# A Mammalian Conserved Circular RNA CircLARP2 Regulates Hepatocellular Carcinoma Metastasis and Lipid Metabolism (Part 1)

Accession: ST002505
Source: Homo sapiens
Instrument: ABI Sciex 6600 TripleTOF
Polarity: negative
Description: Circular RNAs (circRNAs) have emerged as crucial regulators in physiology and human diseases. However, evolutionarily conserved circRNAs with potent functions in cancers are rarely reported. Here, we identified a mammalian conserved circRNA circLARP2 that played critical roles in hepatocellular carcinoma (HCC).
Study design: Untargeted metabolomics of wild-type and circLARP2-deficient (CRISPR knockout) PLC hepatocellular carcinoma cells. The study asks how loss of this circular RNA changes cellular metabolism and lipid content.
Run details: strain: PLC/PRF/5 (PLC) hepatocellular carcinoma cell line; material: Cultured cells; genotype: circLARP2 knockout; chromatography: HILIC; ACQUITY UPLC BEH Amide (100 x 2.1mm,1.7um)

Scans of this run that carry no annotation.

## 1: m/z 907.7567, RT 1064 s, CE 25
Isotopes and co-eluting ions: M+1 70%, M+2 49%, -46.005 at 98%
above 50% of base peak: 198.1896; 329.8226; 411.7150; 424.2357; 754.2958

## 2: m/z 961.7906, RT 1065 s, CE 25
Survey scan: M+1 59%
above 50% of base peak: 100.0663; 105.2403; 118.3144; 151.7116; 222.9930; 428.1369

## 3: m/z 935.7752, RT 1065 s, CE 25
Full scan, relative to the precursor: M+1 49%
above 50% of base peak: 215.2713; 225.2673; 370.0472
10-50%: 118.8698; 343.8261

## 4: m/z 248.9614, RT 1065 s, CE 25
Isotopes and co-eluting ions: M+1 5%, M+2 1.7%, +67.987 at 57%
above 50% of base peak: 112.9849
below 10%: 180.9734

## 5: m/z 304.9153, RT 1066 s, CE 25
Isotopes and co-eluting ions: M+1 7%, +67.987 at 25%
above 50% of base peak: 174.9560
10-50%: 146.9607
below 10%: 215.2218; 304.9147

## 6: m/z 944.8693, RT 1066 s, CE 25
above 50% of base peak: 114.8789; 163.1829; 217.8100; 250.8891; 283.2649; 329.2234; 646.1498

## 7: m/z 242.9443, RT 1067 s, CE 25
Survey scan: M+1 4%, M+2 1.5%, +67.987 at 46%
above 50% of base peak: 174.9560
10-50%: 146.9608

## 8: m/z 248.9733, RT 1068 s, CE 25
above 50% of base peak: 112.9850; 248.9741

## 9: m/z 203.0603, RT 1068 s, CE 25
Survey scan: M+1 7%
above 50% of base peak: 161.0131
10-50%: 114.9378; 203.0599
below 10%: 108.8560; 118.9660; 156.9990; 158.9978; 160.8929; 175.0659; 188.0700

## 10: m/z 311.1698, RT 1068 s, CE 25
above 50% of base peak: 174.9559; 311.1694
below 10%: 146.9602; 242.9420

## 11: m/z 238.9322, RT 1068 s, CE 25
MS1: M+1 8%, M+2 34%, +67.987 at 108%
above 50% of base peak: 102.9561
below 10%: 111.0087; 112.9852; 118.1225; 171.1023; 195.1399

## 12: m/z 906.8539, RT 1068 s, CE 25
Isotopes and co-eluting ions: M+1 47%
above 50% of base peak: 85.1093; 137.9094; 142.0081; 149.1230; 217.8106; 422.3400

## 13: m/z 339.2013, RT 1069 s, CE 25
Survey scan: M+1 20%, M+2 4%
above 50% of base peak: 339.2008
below 10%: 134.9758; 149.0884; 202.9665; 225.7547

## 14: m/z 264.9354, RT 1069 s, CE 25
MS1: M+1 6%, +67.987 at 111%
above 50% of base peak: 112.9852
below 10%: 131.2913; 138.3579; 222.9210

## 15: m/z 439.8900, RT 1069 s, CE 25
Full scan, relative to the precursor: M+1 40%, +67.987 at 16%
above 50% of base peak: 214.1780; 235.9271
10-50%: 159.0997; 170.4788

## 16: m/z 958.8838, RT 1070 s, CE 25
above 50% of base peak: 98.0827; 281.2518; 501.9007; 527.2092; 820.9310

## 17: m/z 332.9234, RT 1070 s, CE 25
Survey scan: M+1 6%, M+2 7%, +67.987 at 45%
above 50% of base peak: 112.9849
below 10%: 139.1282; 180.9737; 193.2244; 267.1243; 289.1202

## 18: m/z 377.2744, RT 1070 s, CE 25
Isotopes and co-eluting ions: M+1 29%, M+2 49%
above 50% of base peak: 104.9534; 145.1186; 200.9907; 216.2497; 229.2234; 281.9898; 367.2149; 372.2636

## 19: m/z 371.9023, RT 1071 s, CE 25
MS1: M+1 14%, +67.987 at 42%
above 50% of base peak: 235.9275; 301.9044
10-50%: 164.8897; 177.2091; 295.0781; 314.2101; 357.2567

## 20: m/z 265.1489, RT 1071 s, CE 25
above 50% of base peak: 112.9849; 265.1486
10-50%: 219.8461
below 10%: 122.1644; 169.1790

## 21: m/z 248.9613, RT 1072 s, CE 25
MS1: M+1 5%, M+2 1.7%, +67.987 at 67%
above 50% of base peak: 112.9849

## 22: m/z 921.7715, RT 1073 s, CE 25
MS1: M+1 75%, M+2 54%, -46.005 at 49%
above 50% of base peak: 100.2708; 134.7055; 254.7422; 326.5029; 353.2094

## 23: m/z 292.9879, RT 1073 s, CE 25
above 50% of base peak: 221.1549; 236.1061
10-50%: 89.0238; 157.0119

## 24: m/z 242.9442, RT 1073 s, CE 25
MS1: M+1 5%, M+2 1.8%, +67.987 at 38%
above 50% of base peak: 174.9560
10-50%: 146.9608

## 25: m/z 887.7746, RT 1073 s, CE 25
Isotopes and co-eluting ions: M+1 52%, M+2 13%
above 50% of base peak: 161.4234; 409.4381; 526.1715

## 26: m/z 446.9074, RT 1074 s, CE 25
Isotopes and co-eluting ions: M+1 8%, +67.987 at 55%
above 50% of base peak: 174.9555; 214.8712
10-50%: 126.2344; 242.9435

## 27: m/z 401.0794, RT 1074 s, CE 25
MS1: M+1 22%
above 50% of base peak: 112.9852; 331.1101
10-50%: 214.8484; 229.2523; 313.0992; 357.0898

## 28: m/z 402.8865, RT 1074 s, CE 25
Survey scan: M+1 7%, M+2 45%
above 50% of base peak: 154.9327; 198.9230
10-50%: 112.9851; 217.8069

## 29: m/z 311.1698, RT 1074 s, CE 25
above 50% of base peak: 174.9559; 311.1696
below 10%: 146.9608; 242.9435

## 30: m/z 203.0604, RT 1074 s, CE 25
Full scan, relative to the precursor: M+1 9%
above 50% of base peak: 161.0130
10-50%: 114.9381; 118.9659; 203.0605
below 10%: 99.9249; 156.9994; 158.9289; 158.9975; 160.8931; 175.0651

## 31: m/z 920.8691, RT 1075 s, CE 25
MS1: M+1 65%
above 50% of base peak: 86.6053; 87.5084; 110.2617; 275.7658; 742.6103

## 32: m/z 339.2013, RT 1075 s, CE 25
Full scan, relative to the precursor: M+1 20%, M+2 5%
above 50% of base peak: 339.2010
below 10%: 99.9249; 112.9850; 131.8704; 202.9653

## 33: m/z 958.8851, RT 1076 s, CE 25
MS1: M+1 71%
above 50% of base peak: 215.1039; 281.2491; 283.2662
10-50%: 106.9821; 244.2885; 246.8351; 321.6515

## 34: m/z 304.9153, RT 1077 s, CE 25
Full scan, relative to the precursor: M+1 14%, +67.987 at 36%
above 50% of base peak: 174.9558
10-50%: 146.9605
below 10%: 81.6452; 97.1851; 117.2481; 119.0234; 131.4610; 198.5038; 232.3837

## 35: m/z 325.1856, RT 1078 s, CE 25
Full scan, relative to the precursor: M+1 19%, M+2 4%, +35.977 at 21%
above 50% of base peak: 325.1853
below 10%: 77.9124; 294.7263; 306.9607; 315.0476

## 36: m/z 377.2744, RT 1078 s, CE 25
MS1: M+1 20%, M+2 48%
above 50% of base peak: 216.2538
10-50%: 100.0653; 100.0824; 163.0291

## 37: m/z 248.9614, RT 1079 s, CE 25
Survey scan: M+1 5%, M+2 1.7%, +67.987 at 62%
above 50% of base peak: 112.9849
below 10%: 180.9726

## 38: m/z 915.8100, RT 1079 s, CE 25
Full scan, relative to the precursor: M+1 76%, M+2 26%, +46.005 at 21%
above 50% of base peak: 199.1307; 211.2536; 617.7650

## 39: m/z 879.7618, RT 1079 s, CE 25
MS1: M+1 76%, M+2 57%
above 50% of base peak: 218.9834; 229.7375; 275.0379; 376.8250; 538.5121; 678.0451

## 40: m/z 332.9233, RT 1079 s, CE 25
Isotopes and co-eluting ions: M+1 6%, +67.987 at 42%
above 50% of base peak: 112.9848
below 10%: 121.1117; 180.9722; 183.9993; 265.1493

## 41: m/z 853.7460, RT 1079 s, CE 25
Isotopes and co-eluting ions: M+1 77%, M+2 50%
above 50% of base peak: 219.8366; 258.1771; 340.6849; 410.4733

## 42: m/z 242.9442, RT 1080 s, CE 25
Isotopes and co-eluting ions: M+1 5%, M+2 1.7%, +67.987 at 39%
above 50% of base peak: 174.9559
10-50%: 146.9608

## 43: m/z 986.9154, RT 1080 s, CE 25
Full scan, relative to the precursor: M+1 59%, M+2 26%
above 50% of base peak: 111.6187; 160.7948; 217.8066; 506.7664

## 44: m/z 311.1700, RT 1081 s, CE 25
above 50% of base peak: 174.9560; 311.1698
below 10%: 146.9606; 242.9449

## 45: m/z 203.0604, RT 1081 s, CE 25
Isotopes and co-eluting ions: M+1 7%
above 50% of base peak: 161.0130
10-50%: 114.9381; 203.0606
below 10%: 115.9207; 118.9659; 156.9990; 158.9968; 160.8925

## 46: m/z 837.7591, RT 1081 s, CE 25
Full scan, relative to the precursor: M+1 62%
above 50% of base peak: 92.9019; 331.0084; 585.5759; 642.9631; 770.4319

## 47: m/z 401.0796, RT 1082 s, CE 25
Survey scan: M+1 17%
above 50% of base peak: 112.9853; 331.1109
10-50%: 217.8010; 313.0994; 357.0893

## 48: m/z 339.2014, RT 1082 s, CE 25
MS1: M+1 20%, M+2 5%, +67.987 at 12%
above 50% of base peak: 339.2012
below 10%: 134.9758; 145.9524; 168.1049; 203.9368

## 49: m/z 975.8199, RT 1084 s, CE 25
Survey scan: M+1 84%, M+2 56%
above 50% of base peak: 129.0689; 159.2096; 667.4257; 853.4279

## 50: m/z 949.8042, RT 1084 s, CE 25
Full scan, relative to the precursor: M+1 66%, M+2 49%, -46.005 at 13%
above 50% of base peak: 78.0409; 217.8047; 299.2702; 310.8987; 432.2230; 762.8796; 839.8184

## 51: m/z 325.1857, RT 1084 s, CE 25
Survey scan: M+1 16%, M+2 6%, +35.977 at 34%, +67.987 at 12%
above 50% of base peak: 325.1855
below 10%: 104.9533; 144.9034; 153.9238; 157.9999

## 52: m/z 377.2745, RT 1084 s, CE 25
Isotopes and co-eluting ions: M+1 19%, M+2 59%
above 50% of base peak: 104.9536; 112.2910; 128.4200; 180.0298; 215.4275

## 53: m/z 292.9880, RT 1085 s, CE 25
above 50% of base peak: 221.1552; 236.1059
10-50%: 89.0238; 157.0113; 220.1474
below 10%: 84.1167; 126.1407

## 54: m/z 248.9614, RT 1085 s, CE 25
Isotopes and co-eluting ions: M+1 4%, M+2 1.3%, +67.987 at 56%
above 50% of base peak: 112.9849
below 10%: 180.9730

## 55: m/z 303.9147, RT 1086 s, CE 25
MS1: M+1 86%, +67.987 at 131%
above 50% of base peak: 77.6180; 85.5116; 115.0390; 202.1045; 235.9272

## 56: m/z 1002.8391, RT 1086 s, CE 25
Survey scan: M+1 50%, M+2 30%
above 50% of base peak: 301.9490; 647.3600
10-50%: 100.8913; 273.9511; 434.4123

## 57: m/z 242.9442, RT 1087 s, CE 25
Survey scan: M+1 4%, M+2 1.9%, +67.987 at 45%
above 50% of base peak: 174.9560
10-50%: 146.9608

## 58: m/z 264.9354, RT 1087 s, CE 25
above 50% of base peak: 112.9851
below 10%: 81.9789; 109.2277

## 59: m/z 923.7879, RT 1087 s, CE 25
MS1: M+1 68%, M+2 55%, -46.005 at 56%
above 50% of base peak: 219.1694; 224.7409; 359.7848; 511.7816; 539.0756

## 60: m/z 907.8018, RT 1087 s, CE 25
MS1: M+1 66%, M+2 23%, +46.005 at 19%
above 50% of base peak: 113.1290; 119.9261; 130.9003; 214.7626; 274.2825; 293.9066

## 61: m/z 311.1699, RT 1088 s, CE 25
above 50% of base peak: 174.9559; 311.1695
below 10%: 146.9609; 242.9440

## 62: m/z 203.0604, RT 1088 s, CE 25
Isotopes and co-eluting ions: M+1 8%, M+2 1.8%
above 50% of base peak: 161.0130
10-50%: 114.9381; 203.0605
below 10%: 113.0599; 118.9656; 156.9992; 158.9290; 158.9965; 160.8924

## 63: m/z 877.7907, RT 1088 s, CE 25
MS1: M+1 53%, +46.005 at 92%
above 50% of base peak: 251.3130; 279.9372; 383.2611; 800.0863; 853.7601; 862.0122

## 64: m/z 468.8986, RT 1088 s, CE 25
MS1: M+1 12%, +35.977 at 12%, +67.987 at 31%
above 50% of base peak: 112.9850
10-50%: 98.0083; 119.9942; 185.7989; 253.1364

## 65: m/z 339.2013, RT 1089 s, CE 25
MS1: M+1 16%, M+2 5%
above 50% of base peak: 339.2007
below 10%: 85.9633; 112.1281; 114.9376; 134.9763; 158.9280; 169.0934; 217.1039

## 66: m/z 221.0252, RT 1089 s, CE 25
above 50% of base peak: 177.0349; 221.0249
10-50%: 133.0446; 153.0154; 217.8071

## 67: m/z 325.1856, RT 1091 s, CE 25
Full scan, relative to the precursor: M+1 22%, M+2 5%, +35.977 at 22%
above 50% of base peak: 325.1855
below 10%: 84.0033; 100.1052; 144.9030; 189.0087; 208.1199

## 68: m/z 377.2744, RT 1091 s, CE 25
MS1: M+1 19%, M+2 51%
above 50% of base peak: 100.8454; 104.9530; 216.9919; 272.7920

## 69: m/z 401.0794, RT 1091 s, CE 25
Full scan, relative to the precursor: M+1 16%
above 50% of base peak: 112.9851; 331.1105
10-50%: 91.9409; 313.0989; 357.0908

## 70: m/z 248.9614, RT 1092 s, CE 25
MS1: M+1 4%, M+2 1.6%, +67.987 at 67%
above 50% of base peak: 112.9850
below 10%: 180.9733

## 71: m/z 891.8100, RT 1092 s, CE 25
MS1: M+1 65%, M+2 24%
above 50% of base peak: 206.9033; 216.7729; 247.9551; 249.1941; 281.9174; 351.6773; 425.3495; 493.8615

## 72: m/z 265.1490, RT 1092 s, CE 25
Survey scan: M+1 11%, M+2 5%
above 50% of base peak: 112.9850; 265.1486
below 10%: 96.9594; 215.1892

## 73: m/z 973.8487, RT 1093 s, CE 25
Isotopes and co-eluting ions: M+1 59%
above 50% of base peak: 92.8574; 97.9903; 256.2157; 358.7409; 629.2587

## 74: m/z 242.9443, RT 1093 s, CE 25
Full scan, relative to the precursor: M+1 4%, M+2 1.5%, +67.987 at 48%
above 50% of base peak: 174.9560
10-50%: 146.9607

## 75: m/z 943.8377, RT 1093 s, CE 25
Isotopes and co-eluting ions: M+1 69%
above 50% of base peak: 87.6359; 99.4741; 104.5048; 144.5532; 217.5012

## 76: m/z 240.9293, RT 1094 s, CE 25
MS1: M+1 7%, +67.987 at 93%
above 50% of base peak: 104.9531
10-50%: 112.9846; 173.1187
below 10%: 96.1030; 184.9095; 216.0850

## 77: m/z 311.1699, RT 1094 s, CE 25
above 50% of base peak: 174.9560; 311.1696
below 10%: 146.9611; 242.9436

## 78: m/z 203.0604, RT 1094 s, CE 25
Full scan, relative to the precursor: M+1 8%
above 50% of base peak: 161.0130
10-50%: 114.9382; 160.8926; 203.0607
below 10%: 115.9477; 116.9384; 118.9658; 156.9990; 158.9970

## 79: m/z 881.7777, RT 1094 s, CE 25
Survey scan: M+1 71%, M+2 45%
above 50% of base peak: 301.9479
10-50%: 88.8839; 89.3744; 91.1971; 124.2852; 342.1537

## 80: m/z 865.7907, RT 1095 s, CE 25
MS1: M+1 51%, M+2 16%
above 50% of base peak: 110.9734; 179.0587; 216.2184; 408.0213; 453.8720; 610.6558; 775.3416; 805.1525

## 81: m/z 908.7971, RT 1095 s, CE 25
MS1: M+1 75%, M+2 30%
above 50% of base peak: 76.8225; 79.5827; 84.7849; 95.5475; 104.4762; 130.8855; 215.5975; 492.1739; 542.6189

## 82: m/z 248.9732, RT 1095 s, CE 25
above 50% of base peak: 112.9849; 248.9740
below 10%: 180.9726

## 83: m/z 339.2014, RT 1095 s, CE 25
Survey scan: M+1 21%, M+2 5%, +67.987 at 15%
above 50% of base peak: 339.2008
below 10%: 112.9853; 147.0098; 202.9643; 216.0301; 260.7569

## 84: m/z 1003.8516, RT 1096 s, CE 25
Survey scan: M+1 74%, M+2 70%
above 50% of base peak: 301.9473
10-50%: 84.4706; 122.0199; 123.6505; 132.5813; 144.7951; 246.3462; 562.3923

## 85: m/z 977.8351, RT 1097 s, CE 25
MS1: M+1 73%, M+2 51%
above 50% of base peak: 133.8905; 217.8798; 272.1288; 285.9115; 307.7754; 311.8149; 611.1104

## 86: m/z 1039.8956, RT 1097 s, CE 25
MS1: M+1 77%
above 50% of base peak: 214.1539; 214.1738; 229.0035; 261.9845; 387.6928; 418.9074; 834.1066

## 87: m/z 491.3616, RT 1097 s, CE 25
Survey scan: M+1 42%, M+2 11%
above 50% of base peak: 102.1165; 133.8691; 146.8895; 487.9009

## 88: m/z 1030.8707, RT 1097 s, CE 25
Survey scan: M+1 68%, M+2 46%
above 50% of base peak: 90.8805; 179.9436; 211.8751; 223.7831; 224.1788; 226.1773; 340.8944; 417.5102; 640.9242

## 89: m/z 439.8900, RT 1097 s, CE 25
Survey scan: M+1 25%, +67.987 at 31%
above 50% of base peak: 104.4394; 214.4853; 235.9267
10-50%: 76.3061; 122.2198; 136.0247

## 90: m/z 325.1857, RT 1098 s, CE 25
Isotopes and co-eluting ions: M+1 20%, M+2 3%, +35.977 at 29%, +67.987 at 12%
above 50% of base peak: 325.1855
below 10%: 117.1145; 135.9930; 189.0062; 216.0320

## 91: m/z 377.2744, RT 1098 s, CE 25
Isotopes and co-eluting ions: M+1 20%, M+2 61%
above 50% of base peak: 104.9528; 216.1524; 239.2864; 348.7980

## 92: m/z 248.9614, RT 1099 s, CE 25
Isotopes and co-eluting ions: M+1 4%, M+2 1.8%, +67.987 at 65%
above 50% of base peak: 112.9849

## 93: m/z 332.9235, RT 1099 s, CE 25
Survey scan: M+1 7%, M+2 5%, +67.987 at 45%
above 50% of base peak: 112.9849
10-50%: 265.1511
below 10%: 170.1136; 178.8742; 180.9731; 204.1273; 216.2659

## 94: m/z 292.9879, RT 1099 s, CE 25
above 50% of base peak: 221.1550; 236.1060
10-50%: 89.0236; 157.0117; 214.8737; 220.1470
below 10%: 76.9935; 176.0220; 215.8532

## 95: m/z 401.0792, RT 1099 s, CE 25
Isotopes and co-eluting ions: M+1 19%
above 50% of base peak: 112.9849; 331.1109
10-50%: 180.9737; 260.0471; 313.0988; 357.0919

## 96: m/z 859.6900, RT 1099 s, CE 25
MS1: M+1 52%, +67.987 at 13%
above 50% of base peak: 799.6749
10-50%: 168.0431; 217.8115; 319.1297; 439.7377

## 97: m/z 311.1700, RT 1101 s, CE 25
above 50% of base peak: 174.9559; 311.1699
below 10%: 146.9609; 242.9441

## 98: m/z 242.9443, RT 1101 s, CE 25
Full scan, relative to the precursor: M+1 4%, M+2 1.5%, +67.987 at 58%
above 50% of base peak: 174.9559
10-50%: 146.9608

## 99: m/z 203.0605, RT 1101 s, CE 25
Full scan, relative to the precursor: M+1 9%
above 50% of base peak: 161.0129
10-50%: 114.9381; 160.8924; 203.0601
below 10%: 113.0604; 116.9398; 118.9657; 134.9774; 156.9993; 158.9287

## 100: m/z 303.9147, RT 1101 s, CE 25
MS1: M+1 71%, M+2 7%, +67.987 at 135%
above 50% of base peak: 235.9267
10-50%: 125.0720; 248.8725
